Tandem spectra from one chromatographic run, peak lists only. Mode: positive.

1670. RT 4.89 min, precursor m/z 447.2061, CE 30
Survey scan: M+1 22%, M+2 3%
m/z,relative abundance
57.071,6
95.026,8
105.070,5
119.049,6
147.117,5
165.031,54
166.034,4
183.041,4
241.062,15
297.124,27
298.128,4
337.022,3
353.187,100
354.190,23
391.143,44
392.146,11
393.086,3
447.205,79

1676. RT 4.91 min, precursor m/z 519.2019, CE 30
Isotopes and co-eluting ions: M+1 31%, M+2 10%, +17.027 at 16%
m/z,relative abundance
83.050,7
111.044,4
119.049,100
120.053,10
181.026,5
233.093,4
313.120,4
369.182,11
395.101,7
463.164,9

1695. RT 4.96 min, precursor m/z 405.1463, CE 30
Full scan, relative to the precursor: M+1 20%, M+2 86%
m/z,relative abundance
105.070,100
106.074,8
119.049,9
351.038,5

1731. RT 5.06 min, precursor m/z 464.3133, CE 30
m/z,relative abundance
57.071,19
83.050,30
105.070,5
147.117,4
165.031,4
177.031,5
239.046,5
275.007,14
292.299,13
310.310,5
351.038,76
352.042,12
407.101,100
407.125,5
408.104,24
409.105,3

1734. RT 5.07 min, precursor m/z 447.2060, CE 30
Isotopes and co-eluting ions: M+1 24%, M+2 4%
m/z,relative abundance
57.071,8
95.026,9
105.070,5
119.049,6
147.117,4
165.031,52
166.034,3
183.042,4
241.062,13
297.124,24
298.128,5
353.187,100
354.190,24
391.142,45
392.146,10
393.085,3
447.205,75

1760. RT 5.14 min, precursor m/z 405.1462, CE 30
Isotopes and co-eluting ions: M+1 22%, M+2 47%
m/z,relative abundance
105.070,100
106.073,8
119.049,3

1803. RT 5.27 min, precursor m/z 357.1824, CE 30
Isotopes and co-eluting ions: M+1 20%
m/z,relative abundance
57.071,12
105.070,6
119.049,16
175.015,40
219.101,3
227.046,14
231.078,12
245.057,28
246.060,4
301.119,100
302.123,16

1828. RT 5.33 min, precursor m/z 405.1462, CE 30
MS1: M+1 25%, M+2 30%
m/z,relative abundance
105.070,100
106.073,8
119.049,4

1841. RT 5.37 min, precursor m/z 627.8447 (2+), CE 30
m/z,relative abundance
105.070,24
110.096,3
119.049,5
120.057,100
121.061,4
122.054,33
123.117,33
148.069,3
166.159,11
202.107,29
284.185,19
285.179,5
325.722,4
326.224,6
344.710,4
485.284,30
486.290,5
555.093,11
567.362,5
570.269,29
571.272,4
585.310,3
596.283,3
611.156,11
612.159,4
820.533,3
1119.777,3
1158.854,3

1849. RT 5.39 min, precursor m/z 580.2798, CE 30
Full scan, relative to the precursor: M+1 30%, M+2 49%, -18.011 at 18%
m/z,relative abundance
51.906,5
79.952,3
79.955,4
105.070,6
119.049,49
123.117,4
143.845,5
181.025,6
194.047,4
208.157,4
302.118,4
347.273,5
393.086,16
411.096,88
412.099,18
449.148,23
467.129,5
467.159,100
468.161,27
535.221,6
536.541,4

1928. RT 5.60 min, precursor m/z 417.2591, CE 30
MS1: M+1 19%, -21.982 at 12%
m/z,relative abundance
57.071,4
83.050,11
85.065,3
99.044,4
101.060,4
119.049,7
129.055,3
175.015,16
231.078,10
259.072,5
303.062,6
315.135,100
316.139,21
317.114,5
359.125,13
360.128,7
371.197,26
372.201,5

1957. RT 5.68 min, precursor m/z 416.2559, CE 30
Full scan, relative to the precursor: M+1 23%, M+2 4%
m/z,relative abundance
57.071,4
83.050,13
119.049,5
129.055,5
175.015,16
231.078,8
259.072,5
303.062,11
315.135,100
316.138,21
359.125,21
360.128,5
371.197,27
372.201,7

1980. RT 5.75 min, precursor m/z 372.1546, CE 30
m/z,relative abundance
57.071,7
85.065,10
175.015,44
176.019,3
231.077,19
259.072,19
315.135,100
316.138,21
317.114,4

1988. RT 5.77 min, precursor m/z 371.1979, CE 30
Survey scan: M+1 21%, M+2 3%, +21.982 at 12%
m/z,relative abundance
57.071,6
85.065,9
175.015,38
231.078,17
259.072,17
315.135,100
316.138,18
371.198,3

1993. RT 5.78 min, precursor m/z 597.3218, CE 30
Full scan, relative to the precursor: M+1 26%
m/z,relative abundance
177.088,61
178.091,4
184.073,28
207.099,100
208.102,6
237.109,14
253.141,5
283.151,19
357.732,3

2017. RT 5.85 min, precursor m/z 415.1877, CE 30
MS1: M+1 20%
m/z,relative abundance
175.015,7
231.078,5
259.073,5
315.135,100
316.138,6
359.125,4
371.197,28

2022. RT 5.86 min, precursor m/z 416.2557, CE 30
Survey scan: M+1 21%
m/z,relative abundance
175.015,8
231.078,6
259.072,5
315.135,100
316.138,19
371.197,26
372.201,6

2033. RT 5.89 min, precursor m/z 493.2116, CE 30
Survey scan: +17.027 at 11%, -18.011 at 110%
m/z,relative abundance
86.097,6
104.107,4
184.073,100
331.130,9
337.023,4
377.091,5
387.192,5
393.086,11
395.101,8
421.117,5
433.153,5
451.163,4

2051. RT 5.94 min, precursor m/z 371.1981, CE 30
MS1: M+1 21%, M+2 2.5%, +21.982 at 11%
m/z,relative abundance
57.071,6
85.065,10
175.015,37
231.078,16
259.073,16
315.135,100
316.138,19
371.197,4

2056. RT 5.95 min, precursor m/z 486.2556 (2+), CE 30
m/z,relative abundance
71.086,16
80.027,15
81.071,12
82.024,5
85.065,24
85.102,20
89.060,86
90.064,6
99.081,10
105.070,100
107.070,5
109.101,5
111.044,5
118.086,12
119.049,22
120.058,98
121.065,5
122.055,39
123.117,64
129.055,5
133.086,39
176.992,10
202.107,93
202.121,95
202.623,23
203.119,42
203.620,5
215.129,10
228.123,5
324.216,6
331.130,16
363.204,5
431.136,10
443.253,21
444.255,6
570.268,12

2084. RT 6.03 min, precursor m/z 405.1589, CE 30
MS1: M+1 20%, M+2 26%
m/z,relative abundance
55.055,6
57.071,14
83.050,17
105.070,3
119.026,16
119.049,6
175.015,35
227.046,5
231.078,10
293.033,62
294.037,6
295.030,9
349.096,100
350.099,23
351.092,18

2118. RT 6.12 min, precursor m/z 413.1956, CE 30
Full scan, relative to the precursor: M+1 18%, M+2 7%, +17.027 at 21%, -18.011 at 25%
m/z,relative abundance
69.071,4
105.070,100
106.073,8
115.076,5
119.049,10
142.948,3
281.101,5

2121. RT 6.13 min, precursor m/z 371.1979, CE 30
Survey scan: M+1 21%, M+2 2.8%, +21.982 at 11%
m/z,relative abundance
57.071,6
85.065,10
175.015,38
231.077,18
259.072,17
315.135,100
316.138,18
371.197,4

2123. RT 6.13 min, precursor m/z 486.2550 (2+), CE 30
m/z,relative abundance
71.086,15
73.065,5
80.027,12
81.070,12
83.086,5
85.065,7
85.102,24
89.060,100
90.063,6
99.081,8
105.070,51
107.070,5
111.044,5
118.086,12
119.049,8
120.057,96
122.054,27
123.117,57
124.112,7
124.120,6
129.054,5
133.086,58
141.164,5
176.992,5
177.112,17
185.190,7
202.107,12
202.121,14
320.161,6
331.130,12
431.137,16
443.252,14
450.211,5
570.269,31
571.273,9
770.367,5

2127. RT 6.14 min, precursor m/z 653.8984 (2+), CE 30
m/z,relative abundance
92.568,5
105.070,16
109.047,4
123.117,87
124.120,4
133.086,12
143.094,4
145.049,6
146.490,4
162.076,4
166.159,16
184.133,15
202.107,73
203.110,5
228.122,6
283.224,5
284.185,28
284.683,82
285.182,32
285.686,6
324.216,34
368.738,11
369.241,5
371.217,100
372.220,28
445.790,4
453.296,6
469.290,40
469.790,12
485.286,31
486.285,5
503.981,3
568.745,4
571.321,7
854.499,6
1165.665,4

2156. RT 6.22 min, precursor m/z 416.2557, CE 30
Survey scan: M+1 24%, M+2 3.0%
m/z,relative abundance
175.015,7
231.078,6
259.072,5
315.135,100
316.138,18
371.197,24
372.201,7

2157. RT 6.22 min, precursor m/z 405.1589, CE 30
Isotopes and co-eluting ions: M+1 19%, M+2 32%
m/z,relative abundance
55.055,7
57.071,13
83.050,19
119.026,17
119.049,4
175.015,32
227.046,5
231.078,9
293.033,60
294.037,7
295.030,11
349.096,100
350.099,19
351.092,23

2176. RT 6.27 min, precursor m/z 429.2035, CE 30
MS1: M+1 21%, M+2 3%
m/z,relative abundance
57.071,4
59.061,11
60.082,5
83.050,11
105.070,4
113.060,4
119.049,6
140.107,7
143.070,6
175.015,8
231.078,6
275.067,8
315.134,5
331.130,100
332.133,16
373.141,8
387.192,7

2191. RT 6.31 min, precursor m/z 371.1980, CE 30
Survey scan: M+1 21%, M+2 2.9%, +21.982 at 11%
m/z,relative abundance
57.071,6
85.065,10
175.015,37
231.078,18
259.072,18
315.135,100
316.138,20
371.197,3

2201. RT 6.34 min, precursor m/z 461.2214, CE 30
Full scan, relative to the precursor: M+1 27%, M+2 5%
m/z,relative abundance
57.071,9
105.070,4
109.041,10
119.049,8
165.031,56
241.062,12
297.124,21
331.131,5
353.187,100
354.190,24
405.158,33
406.162,7
461.221,80

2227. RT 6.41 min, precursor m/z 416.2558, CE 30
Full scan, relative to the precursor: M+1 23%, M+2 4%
m/z,relative abundance
175.015,8
231.078,6
259.072,5
315.135,100
316.138,18
371.197,26
372.201,6

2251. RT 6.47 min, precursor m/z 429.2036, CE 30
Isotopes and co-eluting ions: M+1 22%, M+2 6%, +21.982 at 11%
m/z,relative abundance
57.071,6
59.061,6
83.050,11
89.060,4
105.070,4
119.049,12
123.117,4
143.070,6
175.015,7
231.078,4
275.067,9
331.130,100
332.133,15
373.140,7
387.193,9

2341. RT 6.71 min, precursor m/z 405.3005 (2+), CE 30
m/z,relative abundance
57.071,19
69.070,5
71.086,23
80.055,6
85.102,20
87.045,6
89.060,100
102.068,6
105.070,9
109.101,13
113.060,8
119.049,35
120.053,24
121.065,6
123.080,6
123.117,18
124.081,14
125.096,5
127.112,4
133.086,65
149.132,5
150.259,4
155.099,9
166.975,4
177.112,20
186.185,4
249.112,17
389.343,5
405.297,4
407.147,5
407.181,5
407.277,4
461.228,5
468.798,4
544.965,4
608.645,4

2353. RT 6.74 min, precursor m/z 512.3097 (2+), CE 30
m/z,relative abundance
81.070,20
83.050,6
84.045,15
84.081,6
89.060,19
92.568,14
95.086,7
105.070,47
119.049,14
123.117,86
124.120,8
125.096,5
133.086,5
140.143,5
143.094,100
143.596,8
145.049,14
156.102,13
184.133,37
184.635,19
202.107,67
203.110,6
245.149,6
284.185,5
304.201,13
324.216,14
327.701,71
328.203,28
331.186,6
371.217,57
372.220,19
471.130,98
472.133,22
485.284,14
514.180,5
571.321,8

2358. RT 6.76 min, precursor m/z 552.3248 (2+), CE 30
m/z,relative abundance
80.027,7
81.070,7
84.081,13
100.076,14
105.070,19
119.049,37
120.057,100
121.065,5
122.055,25
123.117,37
124.112,5
136.052,18
166.159,7
182.154,5
184.073,86
185.076,7
202.107,24
284.185,14
325.722,6
331.130,6
343.711,4
377.090,6
387.193,9
395.102,26
419.230,11
433.154,15
451.164,31
452.169,8
485.285,21
486.288,5
567.363,7
902.510,7
903.514,4

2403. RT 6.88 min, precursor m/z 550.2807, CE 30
m/z,relative abundance
86.097,5
104.107,4
105.070,17
119.049,62
120.053,3
123.117,3
129.055,4
136.052,4
184.073,100
185.076,6
265.106,6
331.130,5
387.192,3
395.102,6
433.153,3
451.163,7

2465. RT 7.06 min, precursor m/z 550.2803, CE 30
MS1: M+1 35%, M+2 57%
m/z,relative abundance
105.070,23
111.044,5
119.049,100
120.053,8
129.055,5
184.073,43
265.107,9
331.130,3
395.101,4
451.164,5

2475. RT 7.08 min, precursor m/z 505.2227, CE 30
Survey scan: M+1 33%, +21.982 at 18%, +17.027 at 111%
m/z,relative abundance
105.070,100
106.073,8
111.044,4
119.049,57
120.053,6
331.130,14
377.091,6
387.192,5
395.101,9
433.153,8
451.164,4

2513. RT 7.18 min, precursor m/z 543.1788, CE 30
m/z,relative abundance
83.050,3
105.070,15
111.044,5
113.060,3
119.049,100
120.053,5
184.073,7
271.094,4
287.088,9
337.023,3
393.086,21
407.145,34
408.149,5
423.141,12
424.143,4
487.164,3

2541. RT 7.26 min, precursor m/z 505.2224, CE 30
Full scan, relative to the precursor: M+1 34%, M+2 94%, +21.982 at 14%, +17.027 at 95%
m/z,relative abundance
105.070,100
106.073,8
119.049,39
120.053,4
331.130,5
433.153,5

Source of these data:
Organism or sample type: Cricetulus griseus
MS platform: Thermo Q Exactive Orbitrap
Material: Golgi membrane from CHO cells
Extract: acidified chloroform/methanol (1:2)
Sample: Golgi membrane sample; chromatography: Reversed phase; ACQUITY BEH C8 column (2.1 × 100 mm, 1.7 µm)
Dataset: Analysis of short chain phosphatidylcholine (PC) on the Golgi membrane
